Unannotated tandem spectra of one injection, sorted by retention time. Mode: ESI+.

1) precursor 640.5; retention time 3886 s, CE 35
316.4:100 543.8:22 631.0:18 595.0:17 622.5:17 280.2:13 330.2:13 621.8:11 430.4:11 332.1:9 623.4:8 617.8:8 402.4:8 312.7:7 620.6:7 604.9:7 500.1:6 274.8:6

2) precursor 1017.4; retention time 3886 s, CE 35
998.5:100 999.5:81 909.0:40 957.1:34 781.4:30 316.1:29 980.9:29 709.6:19 472.4:16 600.6:15 502.2:14 630.3:14 623.5:14 764.3:10 561.5:10 355.6:10 859.5:9 995.7:9

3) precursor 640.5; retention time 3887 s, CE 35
316.3:100 624.4:42 578.1:11 633.1:8 560.7:6 520.5:6 610.5:6 298.1:6 510.2:5 598.4:5 326.5:5 588.3:5 625.5:5 368.2:5 280.1:5 596.3:5 615.4:4 434.1:4

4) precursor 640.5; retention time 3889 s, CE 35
316.3:100 622.3:71 604.2:14 453.0:12 478.0:10 535.5:9 543.9:8 547.9:8 475.7:7 421.5:7 554.1:7 429.0:6 623.2:6 372.1:6 631.0:6 364.4:6 567.3:6 478.8:5

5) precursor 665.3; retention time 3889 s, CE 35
647.3:100 629.3:78 473.2:48 646.5:36 293.0:30 485.2:21 250.2:21 329.1:19 561.4:15 491.4:14 201.2:13 585.0:13 449.4:13 344.9:12 483.4:12 277.2:11 488.0:11 378.4:11

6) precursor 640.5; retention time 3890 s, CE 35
316.2:100 624.6:23 623.9:20 621.9:10 554.5:10 280.4:9 596.8:7 431.0:7 611.1:7 459.4:7 610.4:6 582.5:6 563.3:5 371.3:5 472.2:5 413.2:4 317.3:4 558.3:4

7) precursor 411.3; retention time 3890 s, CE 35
393.2:100 376.1:24 375.1:17 370.0:12 394.1:11 249.1:10 325.4:8 232.0:8 314.5:8 351.4:7 402.0:7 358.1:7 394.8:7 329.8:6 231.3:6 352.4:5 229.1:5 322.9:5

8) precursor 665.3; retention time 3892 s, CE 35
647.4:100 473.3:65 646.8:62 455.2:38 316.3:32 552.9:22 437.1:20 456.8:19 485.2:18 637.4:18 629.5:17 608.0:16 583.8:16 337.4:16 595.5:14 433.4:13 578.3:11 586.0:10

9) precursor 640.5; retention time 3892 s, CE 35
316.3:100 624.3:17 634.3:7 298.4:7 450.4:6 497.7:5 545.8:5 480.3:4 536.9:4 515.8:4 597.3:4 469.4:4 351.3:3 280.5:3 281.3:3 592.5:3 451.8:3

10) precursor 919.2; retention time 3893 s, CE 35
757.1:100 303.0:63 465.2:25 900.5:15 901.6:8

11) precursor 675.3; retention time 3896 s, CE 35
644.3:100 657.3:96 645.3:44 643.3:39 658.3:27 616.3:9 646.3:6 557.2:5

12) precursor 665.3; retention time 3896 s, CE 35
647.1:100 648.2:30 437.2:26 655.9:25 646.2:23 580.8:22 473.2:17 487.0:16 371.3:15 496.5:14 407.3:14 324.8:14 316.3:13 570.2:13 488.7:13 608.4:12 392.1:12 421.6:11

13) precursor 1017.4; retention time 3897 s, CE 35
983.4:100 998.4:98 882.5:89 790.7:81 889.0:54 919.8:49 311.2:49 968.4:47 692.6:47 589.2:46 671.7:44 547.1:43 774.7:41 365.0:39 641.5:36 808.2:35 1000.9:28 617.5:27

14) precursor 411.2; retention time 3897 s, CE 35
393.3:100 375.9:42 232.0:24 248.9:23 394.2:22 231.0:22 358.0:21 249.9:20 392.5:16 127.0:8 365.4:8 269.2:6 351.2:6 264.6:6 240.9:6 239.2:5 384.3:5 324.8:5

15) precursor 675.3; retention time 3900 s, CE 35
644.3:100 657.3:94 645.3:44 643.3:36 658.4:25 616.2:10 646.4:5 557.2:5

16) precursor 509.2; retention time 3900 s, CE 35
299.1:100 317.1:87 491.4:26 490.6:17 281.0:10 353.0:9 293.4:7 496.8:7 242.0:5 417.4:4 477.3:4 406.4:4 321.0:4 472.5:4 255.3:4 365.1:3 421.2:3 482.2:3

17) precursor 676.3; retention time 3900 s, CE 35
645.3:100 658.3:85 644.3:72 646.3:44 657.3:44 659.3:26 643.3:19 617.2:8 647.3:7 616.2:5 557.2:5 558.2:3

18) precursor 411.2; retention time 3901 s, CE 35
393.2:100 249.0:39 375.6:35 357.9:29 232.0:25 394.2:25 250.0:24 231.0:16 402.4:15 351.2:14 376.3:14 365.2:13 317.3:10 310.3:9 241.0:9 279.4:8 283.1:7 267.3:6

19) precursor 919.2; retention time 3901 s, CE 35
757.1:100 303.0:67 465.0:20 900.4:7

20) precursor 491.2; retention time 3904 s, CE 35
299.1:100 473.3:10 163.0:4 472.5:4 281.1:3

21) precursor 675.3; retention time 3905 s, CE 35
657.3:100 644.3:96 645.3:46 643.3:43 658.4:22 616.2:9 646.3:6 557.3:5 630.2:3

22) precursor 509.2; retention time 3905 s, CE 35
317.1:100 299.1:73 491.2:42 500.3:13 465.0:12 454.9:7 380.7:7 473.3:7 196.0:6 435.9:5 450.3:5 281.1:4 218.2:4 364.3:4 279.4:3 291.3:3 492.4:3 303.2:3

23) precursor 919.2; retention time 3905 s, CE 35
757.1:100 303.0:85 465.2:27 900.5:12 901.6:7

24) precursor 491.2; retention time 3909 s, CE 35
299.1:100 473.4:11 472.6:7

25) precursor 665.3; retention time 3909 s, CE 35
648.1:100 293.1:27 629.7:26 649.3:20 294.3:20 503.7:19 311.0:18 638.8:17 623.3:17 561.3:14 456.5:13 504.5:11 529.2:10 563.3:10 455.3:9 325.1:8 462.0:7 338.9:7

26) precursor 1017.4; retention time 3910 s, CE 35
854.4:100 590.0:35 985.6:33 668.7:33 999.7:33 998.5:29 845.7:27 748.5:27 500.5:21 940.8:21 984.5:21 878.8:19 1008.3:18 987.5:17 949.6:16 726.1:14 981.3:13 778.8:13

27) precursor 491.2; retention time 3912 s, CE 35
299.2:100 472.4:7 473.5:7 218.0:3

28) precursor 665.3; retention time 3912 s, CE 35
648.1:100 619.4:36 649.4:19 630.6:19 294.3:18 389.2:16 622.1:15 312.1:13 655.1:12 447.3:11 468.9:11 610.4:11 605.6:9 621.1:9 324.5:8 512.5:8 243.0:8 308.2:8

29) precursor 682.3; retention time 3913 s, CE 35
664.7:100 647.1:45 293.3:38 311.1:18 646.5:17 663.5:15 645.9:8 275.2:4 490.4:4 658.0:3 291.1:3

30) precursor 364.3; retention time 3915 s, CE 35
295.2:100 171.0:38 211.2:32 293.2:23 172.9:20 193.1:18 277.2:16 346.2:11 155.0:11 275.2:9 313.1:7 124.9:6 223.0:6 294.6:5 174.9:5 247.1:5 135.0:4 311.1:3

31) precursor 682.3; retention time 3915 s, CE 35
664.8:100 647.1:40 293.2:36 663.4:33 311.2:30 646.4:9 629.3:9 603.6:8 581.4:5 655.0:5 621.4:5 645.2:4 310.6:4 447.4:3

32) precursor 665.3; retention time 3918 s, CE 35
293.2:100 311.1:61 647.2:57 629.1:35 646.5:27 275.2:16 454.9:11 653.1:11 291.2:8 354.9:8 502.6:7 510.3:6 455.6:6 449.2:6 611.5:5 647.9:5 467.2:4 552.4:4

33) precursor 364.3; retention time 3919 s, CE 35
295.1:100 171.0:49 211.1:45 346.3:30 172.9:30 293.2:27 193.0:23 277.3:13 154.9:10 275.2:9 125.0:8 175.0:7 313.2:6 311.1:6 347.4:6 355.4:6 332.8:5 304.2:5

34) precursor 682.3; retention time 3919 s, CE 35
664.8:100 647.1:27 293.2:25 311.1:22 663.3:14 603.3:9 646.3:7 291.5:4 633.3:3 628.6:3 436.8:3 519.2:3

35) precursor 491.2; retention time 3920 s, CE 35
300.2:100 473.8:47 299.1:39 351.3:39 474.6:31 392.4:11 348.2:9 281.0:9 276.2:8 431.6:8 402.2:7 281.8:7 163.1:7 433.0:7 430.8:6 420.2:6 222.1:6 460.3:6

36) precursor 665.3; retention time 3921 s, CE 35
647.0:100 293.3:80 311.1:56 337.1:18 510.3:16 455.5:14 629.2:12 473.0:8 467.1:8 628.2:8 645.6:7 301.1:6 437.2:6 275.1:5 621.9:5 604.0:5 613.4:4 532.9:4

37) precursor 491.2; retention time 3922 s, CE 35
301.1:100 475.3:14 474.6:13

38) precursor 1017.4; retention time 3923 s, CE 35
825.5:100 855.6:89 613.2:71 935.8:64 999.5:55 509.5:51 536.4:43 771.7:41 553.5:28 857.9:27 547.4:26 793.3:25 316.2:25 972.5:24 675.5:23 766.3:22 642.5:21 310.2:19

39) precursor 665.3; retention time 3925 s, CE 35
647.3:100 293.3:99 311.1:80 646.5:75 629.2:26 338.5:15 437.2:13 455.2:13 473.1:12 337.2:11 493.6:10 628.5:10 605.6:9 611.2:9 545.3:9 247.2:6 385.3:6 651.6:6

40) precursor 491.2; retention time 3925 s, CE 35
301.2:100 300.5:18 475.3:16 474.6:12 351.2:9 276.3:5 433.2:5 456.6:5 485.4:5 447.0:4 257.1:4 432.0:4

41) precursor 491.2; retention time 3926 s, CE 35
300.2:100 299.1:48 351.2:32 473.8:23 218.2:18 474.5:15 276.1:11 460.2:9 428.1:5 276.9:5 258.2:5 291.3:4 360.3:4 282.2:3 433.4:3 241.4:3 344.0:3 456.3:3

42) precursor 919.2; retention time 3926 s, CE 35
757.1:100 303.0:63 465.1:21 900.5:8 901.5:3

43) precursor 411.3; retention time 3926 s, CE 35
393.4:100 392.6:30 365.4:19 375.3:14 370.6:11 394.4:9 325.6:9 281.3:8 309.3:7 401.6:7 379.1:6 297.3:6 353.8:6 326.4:6 213.3:5 279.3:5 311.2:5 369.2:5

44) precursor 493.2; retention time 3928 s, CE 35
301.1:100 475.4:11 299.0:7 276.4:4

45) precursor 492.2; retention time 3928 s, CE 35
300.2:100 299.2:62 474.2:21 431.1:12 276.2:11 218.0:9 351.3:6 376.0:5 209.1:4 475.5:4 187.9:4 446.8:4 163.0:3 318.0:3

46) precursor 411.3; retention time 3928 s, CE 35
393.1:100 365.0:16 394.2:11 297.2:10 370.4:9 375.0:7 379.3:6 311.2:5 402.6:5 351.2:5 281.2:4 211.3:4 405.0:4 333.0:3 163.2:3 223.3:3 209.0:3

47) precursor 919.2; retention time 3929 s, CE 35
757.1:100 303.1:72 465.1:26 900.5:9 901.6:6 781.4:4

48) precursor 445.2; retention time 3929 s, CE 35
427.2:100 371.8:23 414.0:19 399.3:18 223.2:17 409.2:16 297.1:13 404.3:12 308.0:10 426.1:10 251.2:9 291.3:8 388.5:7 386.7:7 345.1:7 338.9:6 385.2:6 279.3:6

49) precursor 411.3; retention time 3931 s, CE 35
393.4:100 365.1:15 379.3:15 402.2:14 392.6:13 394.3:13 317.2:10 375.2:8 351.3:8 313.3:7 295.3:6 273.0:6 315.1:5 309.1:5 381.2:4 291.7:4 352.3:4 297.3:4

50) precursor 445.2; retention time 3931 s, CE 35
427.3:100 292.1:24 291.2:24 409.5:22 263.2:16 428.3:16 307.2:16 389.9:14 371.1:13 422.4:12 273.4:12 413.4:12 425.5:11 213.0:10 339.7:10 366.7:10 360.6:10 382.4:10

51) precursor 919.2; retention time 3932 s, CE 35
757.0:100 303.1:68 465.1:22 900.5:7

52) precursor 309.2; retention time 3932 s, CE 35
292.2:100 274.3:13 264.3:7 151.0:3

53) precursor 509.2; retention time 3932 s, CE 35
317.2:100 299.1:94 491.1:42 449.2:21 463.4:10 388.9:10 477.5:10 465.5:10 355.2:10 473.5:8 451.2:8 430.4:8 321.2:7 476.3:6 325.4:6 423.3:6 326.4:6 378.5:6

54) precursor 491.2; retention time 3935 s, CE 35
299.1:100 473.2:8 163.0:4

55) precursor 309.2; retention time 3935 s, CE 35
292.1:100 274.1:13 264.1:9 152.9:3

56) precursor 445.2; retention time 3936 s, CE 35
427.2:100 291.4:25 292.3:16 409.3:15 325.3:13 371.7:12 212.9:12 417.3:11 375.6:11 255.0:11 338.9:11 341.5:10 347.4:9 399.3:9 343.1:9 272.9:8 351.0:8 358.9:7

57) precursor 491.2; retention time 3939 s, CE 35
299.1:100 473.4:6

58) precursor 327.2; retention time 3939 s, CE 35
309.2:100 133.0:4 291.3:4

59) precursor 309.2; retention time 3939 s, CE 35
292.1:100 274.2:12 264.3:6 256.2:4

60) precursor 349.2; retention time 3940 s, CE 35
280.1:100 331.2:21 225.1:17 279.1:6 262.2:3 330.5:3

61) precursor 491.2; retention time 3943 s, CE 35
299.2:100 473.3:8 455.4:3

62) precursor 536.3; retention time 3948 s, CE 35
518.3:100 517.7:15 500.6:9 519.4:7 425.3:4

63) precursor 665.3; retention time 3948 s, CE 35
647.4:100 646.7:87 629.6:27 437.2:27 282.9:27 422.6:26 455.2:25 367.2:25 293.2:22 495.3:18 613.4:18 648.3:17 339.3:17 591.2:17 634.2:15 633.3:15 560.9:15 473.4:15

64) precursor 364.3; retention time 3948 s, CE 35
295.1:100 346.2:72 211.1:57 170.8:33 173.1:28 293.2:23 347.2:23 193.2:23 175.0:13 265.3:11 154.8:10 344.4:10 224.9:9 336.4:8 275.2:8 150.1:8 223.0:7 277.4:7

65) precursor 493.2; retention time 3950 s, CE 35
301.1:100 475.3:17 432.1:10 474.3:7 431.2:5 352.3:5 299.0:4 457.0:4 351.2:3 447.3:3

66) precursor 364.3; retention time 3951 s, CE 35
295.0:100 346.2:92 211.0:48 347.1:35 171.1:34 193.1:25 293.2:24 172.7:16 277.1:16 275.1:13 336.8:11 154.9:9 321.1:9 251.1:9 312.7:9 174.9:7 333.2:7 274.1:7

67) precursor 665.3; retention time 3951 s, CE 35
646.8:100 647.6:54 473.0:29 629.0:29 454.9:23 310.6:18 436.9:17 629.6:17 293.0:17 419.5:16 502.2:15 341.4:14 648.2:14 283.3:13 535.2:12 486.5:11 621.0:10 665.7:9

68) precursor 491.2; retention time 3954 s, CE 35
301.1:100 475.3:17 431.1:14 432.1:10 474.0:10 352.3:7 351.4:5 299.1:4

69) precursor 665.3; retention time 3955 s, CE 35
647.0:100 455.1:18 293.2:14 437.4:13 655.7:10 621.2:9 473.1:8 417.3:7 575.3:7 628.7:7 637.8:7 495.7:7 591.8:7 402.7:7 363.2:7 381.2:7 570.6:6 563.7:6

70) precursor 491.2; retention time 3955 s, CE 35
474.2:100 431.1:93 351.2:60 300.1:53 299.1:37 475.2:7 403.1:6 318.1:6 456.3:6 448.5:5 304.3:5 439.2:4 379.2:4 457.1:3 165.9:3 418.2:3 446.3:3

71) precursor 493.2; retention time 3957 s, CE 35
301.1:100 474.3:12 475.2:11 352.3:9 432.3:8 431.2:5 449.9:4 351.4:3

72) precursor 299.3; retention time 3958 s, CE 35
282.2:100 163.0:3

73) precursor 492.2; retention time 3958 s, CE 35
474.1:100 431.1:95 351.2:84 300.2:48 299.1:19 449.4:9 163.0:7 432.2:7 392.3:7 277.1:6 456.4:5 318.2:5 304.2:5 179.0:4 230.2:4 460.4:3

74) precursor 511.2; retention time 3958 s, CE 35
319.1:100 493.1:32 301.2:13 491.6:5 396.9:5 267.0:4 475.4:4 379.4:4 421.1:4 323.2:4 465.2:4 218.0:4 415.1:3 467.2:3 468.4:3

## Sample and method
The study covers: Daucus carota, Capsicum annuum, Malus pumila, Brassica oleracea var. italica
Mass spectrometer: LTQ-FT (Thermo Fisher Scientific)
This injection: organism: Solanum melongena; isolate: KDRI2022_SE62_KP006; tissue: fruit
Study: LC-MS analysis of 15 vegetables and fruits
